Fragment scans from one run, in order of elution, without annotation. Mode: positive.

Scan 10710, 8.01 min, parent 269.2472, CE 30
big peaks (25-100%)	71.8250	161.5702	140.6606	58.9026	154.7574	50.8369	180.9655	65.3529

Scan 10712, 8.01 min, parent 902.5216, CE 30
big peaks (25-100%)	842.5050	524.3142	621.4948	622.2847	843.1957	666.5596	159.1009

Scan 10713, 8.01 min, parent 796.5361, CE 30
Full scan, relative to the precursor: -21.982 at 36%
big peaks (25-100%)	184.0733
mid-size peaks (5-25%)	643.4712	86.0966	146.9815	524.3148	605.4433	118.9177	250.8031

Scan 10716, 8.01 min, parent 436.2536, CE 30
big peaks (25-100%)	54.0797	150.4939	339.4589	405.1754

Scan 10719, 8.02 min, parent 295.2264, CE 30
big peaks (25-100%)	123.0796	81.9599	255.4505	95.4764	159.1105

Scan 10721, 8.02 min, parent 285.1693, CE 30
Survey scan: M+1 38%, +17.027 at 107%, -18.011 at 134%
big peaks (25-100%)	121.4863	243.5299	84.3931	134.4365	133.0513	182.6806

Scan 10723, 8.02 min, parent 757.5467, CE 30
big peaks (25-100%)	184.0728	185.0768	186.0786
mid-size peaks (5-25%)	207.1380	507.0250

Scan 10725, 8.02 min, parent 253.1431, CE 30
big peaks (25-100%)	246.4759	199.6135	96.4624	57.8909

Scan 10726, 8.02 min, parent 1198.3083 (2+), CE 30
big peaks (25-100%)	184.0730	643.4730
mid-size peaks (5-25%)	767.4658	524.3118	826.5334	804.5549	605.4514	788.5115	621.4816	433.3845

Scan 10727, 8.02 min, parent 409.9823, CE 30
big peaks (25-100%)	80.3468	287.5752	51.3447	314.7384	81.1033	67.6206	188.1625	52.8382	63.8161

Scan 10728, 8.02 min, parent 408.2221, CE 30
big peaks (25-100%)	71.9992	60.1798	211.9661	206.4739	405.1944

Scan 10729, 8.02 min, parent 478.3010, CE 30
big peaks (25-100%)	100.3705	58.5917

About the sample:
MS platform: Thermo Orbitrap ID-X Tribrid
Run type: pooled QC
Method: positive mode lipidomics, C18
Run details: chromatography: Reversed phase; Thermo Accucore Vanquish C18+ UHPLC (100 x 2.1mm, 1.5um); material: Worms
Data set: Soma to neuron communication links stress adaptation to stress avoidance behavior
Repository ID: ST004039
